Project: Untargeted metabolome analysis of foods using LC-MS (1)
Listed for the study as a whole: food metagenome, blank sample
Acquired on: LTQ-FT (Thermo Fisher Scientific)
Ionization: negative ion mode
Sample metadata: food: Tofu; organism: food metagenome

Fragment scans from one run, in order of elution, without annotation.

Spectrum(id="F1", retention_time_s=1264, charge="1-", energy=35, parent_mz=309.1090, mzs=np.array([128.020,129.004,181.207,291.330,292.158]), intensities=np.array([69,39,3,9,100]))

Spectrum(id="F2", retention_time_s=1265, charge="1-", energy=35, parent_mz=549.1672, mzs=np.array([503.221]), intensities=np.array([100]))

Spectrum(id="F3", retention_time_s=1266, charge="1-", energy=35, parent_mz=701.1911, mzs=np.array([442.862,665.300]), intensities=np.array([3,100]))

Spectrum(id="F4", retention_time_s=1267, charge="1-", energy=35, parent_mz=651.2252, mzs=np.array([291.120,309.221]), intensities=np.array([7,100]))

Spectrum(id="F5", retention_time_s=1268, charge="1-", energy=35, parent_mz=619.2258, mzs=np.array([291.140,309.134,503.312]), intensities=np.array([10,100,12]))

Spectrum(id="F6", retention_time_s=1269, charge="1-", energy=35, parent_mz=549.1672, mzs=np.array([503.279]), intensities=np.array([100]))

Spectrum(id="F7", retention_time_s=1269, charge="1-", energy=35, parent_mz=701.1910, mzs=np.array([341.029,383.184,665.298]), intensities=np.array([4,3,100]))

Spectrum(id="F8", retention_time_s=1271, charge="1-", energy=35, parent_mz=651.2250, mzs=np.array([291.194,309.182]), intensities=np.array([12,100]))

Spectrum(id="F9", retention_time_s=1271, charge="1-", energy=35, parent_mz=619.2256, mzs=np.array([291.228,309.146,503.314]), intensities=np.array([14,100,12]))

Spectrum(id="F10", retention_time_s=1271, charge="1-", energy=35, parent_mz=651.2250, mzs=np.array([292.112,309.267,310.210,342.139,554.321,556.107,577.846,605.853,629.207,634.180,634.836]), intensities=np.array([7,88,100,4,8,3,20,5,7,5,3]))

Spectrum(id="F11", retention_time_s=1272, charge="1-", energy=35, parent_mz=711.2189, mzs=np.array([269.043,370.981,391.837,402.780,551.078,615.067,629.005,666.156,667.312,674.950,694.980]), intensities=np.array([27,22,26,50,25,44,31,19,100,14,47]))

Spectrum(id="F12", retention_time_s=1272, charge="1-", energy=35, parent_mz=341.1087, mzs=np.array([100.941,102.033,113.069,113.866,119.110,119.919,125.120,131.058,132.065,142.929,143.891,148.951,160.974,161.953,178.994,179.995,206.985,208.790,221.761,226.158,227.233,244.142,247.287,253.963,296.060,298.206]), intensities=np.array([18,11,36,13,10,19,5,21,8,32,21,4,22,44,100,86,4,4,11,13,27,3,5,7,23,8]))

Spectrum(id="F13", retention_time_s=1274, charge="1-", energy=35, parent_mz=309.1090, mzs=np.array([127.913,180.099,291.123]), intensities=np.array([100,4,83]))

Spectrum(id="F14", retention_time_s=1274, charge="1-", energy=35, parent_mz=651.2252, mzs=np.array([291.172,309.146]), intensities=np.array([7,100]))

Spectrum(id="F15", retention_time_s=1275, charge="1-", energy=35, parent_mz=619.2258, mzs=np.array([291.137,309.206,503.324]), intensities=np.array([15,100,8]))

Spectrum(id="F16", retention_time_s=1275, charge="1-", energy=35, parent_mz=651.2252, mzs=np.array([291.353,292.161,309.282,310.219,346.323,452.235,504.461,553.939,606.040,621.401,634.153]), intensities=np.array([9,7,100,72,3,6,5,7,5,12,17]))

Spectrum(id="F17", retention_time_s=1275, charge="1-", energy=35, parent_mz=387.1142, mzs=np.array([341.289,342.136]), intensities=np.array([14,100]))

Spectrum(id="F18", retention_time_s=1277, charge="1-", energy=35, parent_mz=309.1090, mzs=np.array([127.968,180.064,291.106]), intensities=np.array([100,4,94]))

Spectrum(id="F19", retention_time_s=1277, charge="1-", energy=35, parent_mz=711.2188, mzs=np.array([344.291,363.012,390.297,569.167,664.765,665.401,675.146,691.081,693.122]), intensities=np.array([3,13,5,5,5,100,5,4,10]))

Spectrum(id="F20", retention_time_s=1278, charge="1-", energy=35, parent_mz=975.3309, mzs=np.array([291.174,309.166,362.954,382.944,476.237,643.412,665.423,692.875,794.178,957.327]), intensities=np.array([35,100,31,10,27,49,97,5,11,19]))

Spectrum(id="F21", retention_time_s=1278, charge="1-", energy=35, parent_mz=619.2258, mzs=np.array([291.330,292.060,309.159,310.218,504.167,528.045,602.392]), intensities=np.array([8,8,100,91,16,5,8]))

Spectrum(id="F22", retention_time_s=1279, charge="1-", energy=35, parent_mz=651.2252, mzs=np.array([274.225,309.119,310.171,346.109,520.638,554.014,585.112,605.788,632.157]), intensities=np.array([4,85,100,3,4,15,3,4,6]))

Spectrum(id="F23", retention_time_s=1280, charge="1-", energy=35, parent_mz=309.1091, mzs=np.array([127.922,179.989,291.118]), intensities=np.array([100,4,94]))

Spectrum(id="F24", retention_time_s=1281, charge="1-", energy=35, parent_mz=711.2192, mzs=np.array([363.216,665.348,675.285,677.684,693.215,694.267]), intensities=np.array([8,100,5,5,6,4]))

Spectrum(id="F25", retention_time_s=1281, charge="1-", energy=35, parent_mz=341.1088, mzs=np.array([100.960,112.979,118.960,130.917,142.994,161.019,178.920]), intensities=np.array([5,18,13,6,23,20,100]))

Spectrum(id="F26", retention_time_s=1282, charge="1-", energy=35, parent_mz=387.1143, mzs=np.array([341.171]), intensities=np.array([100]))

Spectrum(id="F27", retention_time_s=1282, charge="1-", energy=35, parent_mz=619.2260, mzs=np.array([291.229,292.163,309.119,310.208]), intensities=np.array([6,9,100,54]))

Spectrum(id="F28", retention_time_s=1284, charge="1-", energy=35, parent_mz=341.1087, mzs=np.array([100.916,112.951,118.954,130.916,143.020,148.985,160.903,178.900]), intensities=np.array([9,18,14,9,19,4,30,100]))

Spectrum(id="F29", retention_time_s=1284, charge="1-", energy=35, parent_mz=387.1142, mzs=np.array([341.145]), intensities=np.array([100]))

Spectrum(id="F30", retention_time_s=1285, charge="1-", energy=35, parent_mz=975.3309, mzs=np.array([309.126,633.147,665.388,794.350]), intensities=np.array([100,6,34,3]))

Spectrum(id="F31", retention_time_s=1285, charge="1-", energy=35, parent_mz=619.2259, mzs=np.array([291.115,292.000,309.224,310.179,504.313,576.094]), intensities=np.array([11,8,100,58,5,6]))

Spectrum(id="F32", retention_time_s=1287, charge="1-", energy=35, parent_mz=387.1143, mzs=np.array([341.142]), intensities=np.array([100]))

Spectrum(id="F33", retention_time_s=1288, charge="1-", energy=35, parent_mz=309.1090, mzs=np.array([127.935,128.954,181.122,291.138,292.146]), intensities=np.array([70,34,5,13,100]))

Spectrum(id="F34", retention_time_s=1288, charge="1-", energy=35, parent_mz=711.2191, mzs=np.array([331.152,363.226,364.287,402.058,514.177,541.113,663.379,665.376,666.250,676.008,681.578,693.484,694.219,695.335]), intensities=np.array([28,11,8,37,15,23,15,84,100,7,19,37,51,60]))

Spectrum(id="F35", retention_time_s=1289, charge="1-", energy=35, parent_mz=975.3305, mzs=np.array([291.225,309.206,483.882,665.353,787.346,794.146,845.883,957.608]), intensities=np.array([9,100,8,31,3,13,11,15]))

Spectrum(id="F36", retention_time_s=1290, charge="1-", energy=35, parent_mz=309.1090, mzs=np.array([127.938,129.009,291.304,292.151]), intensities=np.array([79,51,15,100]))

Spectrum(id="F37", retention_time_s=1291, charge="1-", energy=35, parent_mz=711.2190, mzs=np.array([331.127,363.202,369.788,406.077,424.467,492.106,531.179,536.293,583.450,602.305,615.064,648.044,649.290,665.466,666.285,668.482,673.879,676.162,677.712,693.363,694.405]), intensities=np.array([14,43,13,14,6,7,22,7,13,16,3,13,4,64,100,5,6,4,12,4,27]))

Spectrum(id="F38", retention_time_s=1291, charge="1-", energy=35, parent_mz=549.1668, mzs=np.array([503.256,531.233]), intensities=np.array([100,3]))

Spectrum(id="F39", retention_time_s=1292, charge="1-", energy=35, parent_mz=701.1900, mzs=np.array([665.351]), intensities=np.array([100]))

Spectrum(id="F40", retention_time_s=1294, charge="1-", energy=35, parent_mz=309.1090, mzs=np.array([127.913,129.022,291.137,292.114]), intensities=np.array([77,39,11,100]))

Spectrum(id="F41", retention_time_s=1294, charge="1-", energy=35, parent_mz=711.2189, mzs=np.array([320.131,364.156,389.287,390.075,399.233,402.096,469.014,579.440,582.104,583.374,596.824,665.347,666.318,694.217,695.259]), intensities=np.array([15,31,13,7,35,10,10,9,10,10,11,21,100,14,8]))

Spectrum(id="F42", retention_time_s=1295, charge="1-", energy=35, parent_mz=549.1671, mzs=np.array([503.289,530.843]), intensities=np.array([100,6]))

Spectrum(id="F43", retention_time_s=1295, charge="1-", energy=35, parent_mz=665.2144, mzs=np.array([221.007,323.315,340.917,383.238,442.959,467.017,485.255,529.826,647.499]), intensities=np.array([4,7,35,100,15,3,16,4,4]))

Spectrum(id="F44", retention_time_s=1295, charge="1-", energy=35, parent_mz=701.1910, mzs=np.array([442.856,539.193,665.238]), intensities=np.array([5,5,100]))

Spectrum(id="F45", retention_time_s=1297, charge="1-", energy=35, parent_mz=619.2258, mzs=np.array([291.159,309.114,556.333]), intensities=np.array([6,100,8]))

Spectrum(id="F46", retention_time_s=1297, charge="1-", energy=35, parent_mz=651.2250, mzs=np.array([291.168,309.133]), intensities=np.array([14,100]))

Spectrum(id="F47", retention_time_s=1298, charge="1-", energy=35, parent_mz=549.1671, mzs=np.array([503.306,530.919]), intensities=np.array([100,7]))

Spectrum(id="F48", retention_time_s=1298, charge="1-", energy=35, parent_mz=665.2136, mzs=np.array([221.210,335.094,340.931,383.263,442.990,484.973,503.079,537.058,602.788,619.137,647.644]), intensities=np.array([5,3,26,100,14,19,11,4,4,5,3]))

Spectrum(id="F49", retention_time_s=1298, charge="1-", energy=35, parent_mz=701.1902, mzs=np.array([383.305,503.111,665.278]), intensities=np.array([4,3,100]))

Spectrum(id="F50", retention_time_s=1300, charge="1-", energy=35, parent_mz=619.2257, mzs=np.array([291.191,309.229]), intensities=np.array([14,100]))

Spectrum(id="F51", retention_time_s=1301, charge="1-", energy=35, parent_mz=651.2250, mzs=np.array([291.298,309.239,553.316]), intensities=np.array([15,100,3]))
